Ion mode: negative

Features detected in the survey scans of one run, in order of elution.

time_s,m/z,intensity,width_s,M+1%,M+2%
987,146.894,1.6e1,18,-,-
987,681.512,1.3e1,6,-,-
987,228.850,1.2e1,16,-,-
987,145.894,9.2e0,6,-,-
987,485.623,7.9e0,9,-,-
987,187.881,6.5e0,4,-,-
988,236.807,2.3e1,7,-,-
988,102.929,2.3e1,24,-,-
988,146.887,1.6e1,9,-,-
988,246.810,1.1e1,7,-,-
988,167.871,8.7e0,7,-,-
989,222.843,1.4e1,7,-,-
989,116.652,5.1e0,7,-,-
990,178.838,2.8e1,9,-,-
990,325.172,2.2e1,8,-,-
990,268.775,1.7e1,11,-,-
990,197.849,1.4e1,10,-,-
990,240.858,1.2e1,8,-,-
991,362.713,1.6e1,9,-,-
991,501.118,9.2e0,10,-,-
992,669.423,1.5e1,6,-,-
992,169.869,1.5e1,12,-,-
993,397.213,3.3e1,24,-,-
993,927.186,1.4e1,9,-,-
993,381.699,9.5e0,9,-,-
993,220.812,9.5e0,7,-,-
993,180.981,7.1e0,8,-,-
994,691.517,2.4e1,13,-,-
994,156.889,2.1e1,30,-,-
994,142.882,1.9e1,6,-,-
994,385.694,1.8e1,10,-,-
994,270.768,1.7e1,7,-,-
994,185.860,1.4e1,12,-,-
994,279.979,6.1e0,9,-,-
995,144.883,1.9e1,8,-,-
995,158.889,1.6e1,12,-,-
995,268.770,1.5e1,22,-,-
995,262.804,1.0e1,9,-,-
995,125.928,9.1e0,13,-,-
995,197.846,8.8e0,5,-,-
996,806.593,2.7e1,15,59,-
996,202.849,1.7e1,12,-,-
996,180.838,1.4e1,5,-,-
997,140.899,7.1e0,5,-,-
997,208.981,6.1e0,9,-,-
998,159.890,2.1e1,7,-,-
998,638.123,8.1e0,9,-,-
999,397.217,2.7e1,10,-,-
999,485.265,2.6e1,37,31,-
999,178.838,2.2e1,6,-,-
999,159.887,2.0e1,17,-,-
999,283.773,1.4e1,7,-,-
1000,218.822,2.8e1,7,-,-
1000,384.698,2.6e1,12,-,-
1000,198.857,2.3e1,33,-,-
1002,142.884,1.6e1,8,-,-
1002,114.929,1.3e1,10,-,-
1002,398.217,1.0e1,9,-,-
1002,300.767,6.1e0,6,-,-
1003,102.932,1.7e1,14,-,-
1003,228.844,1.4e1,12,-,-
1003,130.993,1.2e1,12,-,-
1004,397.208,2.4e1,9,-,-
1004,197.849,1.2e1,16,-,-
1004,380.702,1.0e1,14,-,-
1004,113.983,8.1e0,24,-,-
1005,806.200,5.1e0,9,-,-
1006,160.889,2.5e1,8,-,-
1006,169.983,2.2e1,20,-,-
1007,162.889,2.8e1,28,-,-
1007,178.836,2.7e1,11,-,-
1007,218.819,2.3e1,7,-,-
1007,118.922,2.0e1,4,-,-
1007,368.970,1.7e1,6,-,-
1007,202.853,1.7e1,17,-,-
1007,272.772,6.1e0,12,-,-
1008,284.776,1.1e1,11,-,-
1008,259.806,4.1e0,6,-,-
1009,763.558,2.2e1,18,-,-
1010,426.090,1.0e1,8,-,-
1010,218.979,7.1e0,4,-,-
1010,240.859,5.6e0,5,-,-
1010,322.762,5.1e0,6,-,-
1011,244.808,1.1e1,12,-,-
1011,681.503,1.0e1,12,-,-
1012,116.180,1.8e1,8,-,-
1012,692.508,1.6e1,6,-,-
1012,353.187,4.1e0,10,-,-
1013,159.887,2.2e1,27,-,-
1013,230.976,9.1e0,11,-,-
1014,760.601,1.9e1,9,-,-
1015,144.917,3.4e1,47,13,-
1015,258.974,2.7e1,48,-,-
1015,169.872,1.5e1,6,-,-
1015,116.602,9.9e0,8,-,-
1015,121.023,7.1e0,9,-,-
1016,161.886,1.2e1,21,-,-
1016,381.702,1.1e1,6,-,-
1016,125.927,9.6e0,9,-,-
1016,242.808,8.1e0,11,-,-
1017,179.002,1.5e1,8,-,-
1017,116.089,1.5e1,9,-,-
1017,715.157,8.1e0,6,-,-
1017,594.113,5.1e0,10,-,-
1018,397.215,1.8e1,7,-,-
1018,202.848,1.4e1,7,-,-
1018,439.369,1.3e1,6,-,-
1018,299.250,7.1e0,9,-,-
1019,384.703,2.0e1,9,-,-
1019,637.132,1.6e1,9,-,-
1020,160.889,2.6e1,18,-,-
1020,805.195,1.3e1,5,-,-
1020,1003.244,1.2e1,7,-,-
1020,360.708,9.2e0,7,-,-
1020,723.545,6.1e0,7,-,-
1021,691.514,3.1e1,17,-,-
1021,807.597,2.4e1,13,-,-
1021,218.815,1.6e1,16,-,-
1021,789.203,1.6e1,17,-,-
1021,667.496,1.4e1,7,-,-
1021,428.974,1.0e1,12,-,-
1021,167.873,9.1e0,8,-,-
1021,235.817,5.1e0,4,-,-
1021,128.029,4.1e0,8,-,-
1022,283.778,1.2e1,6,-,-
1022,245.817,9.2e0,9,-,-
1022,299.773,9.1e0,11,-,-
1023,318.978,1.1e1,7,-,-
1024,216.840,1.5e1,9,-,-
1024,197.848,1.0e1,8,-,-
1024,822.582,9.1e0,10,-,-
1025,692.516,1.9e1,8,-,-
1025,805.182,1.5e1,17,-,-
1025,180.985,1.2e1,13,-,-
1025,695.525,1.1e1,9,-,-
1025,646.511,1.0e1,7,-,-
1025,240.976,7.1e0,7,-,-
1026,383.698,3.2e1,11,-,-
1026,185.858,1.1e1,5,-,-
1026,736.156,1.0e1,8,-,-
1027,760.593,2.3e1,15,-,-
1027,228.846,1.2e1,5,-,-
1027,179.006,9.1e0,8,-,-
1027,116.089,9.1e0,11,-,-
1028,234.812,1.9e1,7,-,-
1028,295.177,1.2e1,13,-,-
1028,340.996,4.5e0,10,-,-
1029,715.171,1.8e1,15,-,-
1029,102.931,1.6e1,18,-,-
1029,478.973,1.0e1,18,-,-
1029,480.959,5.1e0,5,-,-
1031,134.891,3.3e1,22,-,-
1031,116.855,6.1e0,9,-,-
1032,184.854,2.2e1,10,-,-
1032,136.891,1.2e1,11,-,-
1033,325.176,1.5e1,8,-,-
1033,441.247,1.2e1,7,-,-
1033,653.466,9.1e0,7,-,-
1034,691.524,3.5e1,15,-,-
1034,132.923,1.6e1,9,-,-
1034,637.131,1.6e1,7,-,-
1034,735.159,9.1e0,10,-,-
1035,763.554,3.1e1,13,-,-
1035,1001.222,1.8e1,11,-,-
1035,593.133,1.4e1,9,-,-
1035,697.467,1.2e1,9,-,-
1035,719.526,9.1e0,7,-,-
1035,246.818,7.1e0,7,-,-
1035,522.975,7.1e0,12,-,-
1036,764.548,1.7e1,6,-,-
1036,292.991,7.2e0,6,-,-
1037,134.888,2.3e1,8,-,-
1037,385.699,6.1e0,8,-,-
1038,130.988,1.6e1,42,-,-
1038,240.984,1.1e1,9,-,-
1038,380.697,7.1e0,13,-,-
1038,339.183,6.1e0,9,-,-
1038,229.898,4.1e0,10,-,-
1039,118.924,1.9e1,14,-,-
1039,808.595,1.9e1,6,-,-
1039,268.776,1.4e1,28,-,-
1039,168.985,1.1e1,11,-,-
1040,265.141,1.6e1,23,-,-
1040,384.696,9.1e0,12,-,-
1041,927.213,2.0e1,16,-,-
1041,425.090,1.5e1,28,-,-
1041,234.809,1.4e1,12,-,-
1042,134.891,2.7e1,19,-,-
1042,693.508,1.2e1,7,-,-
1043,144.881,2.9e1,26,-,-
1043,692.531,2.3e1,7,-,-
1043,397.213,8.1e0,7,-,-
1043,646.527,7.4e0,11,-,-
1044,219.976,3.4e1,60,-,-
1044,167.874,1.7e1,12,-,-
1045,161.892,2.1e1,8,-,-
1045,136.887,1.6e1,13,-,-
1045,158.886,1.3e1,19,-,-
1045,132.919,1.3e1,7,-,-
1047,764.561,2.5e1,4,-,-
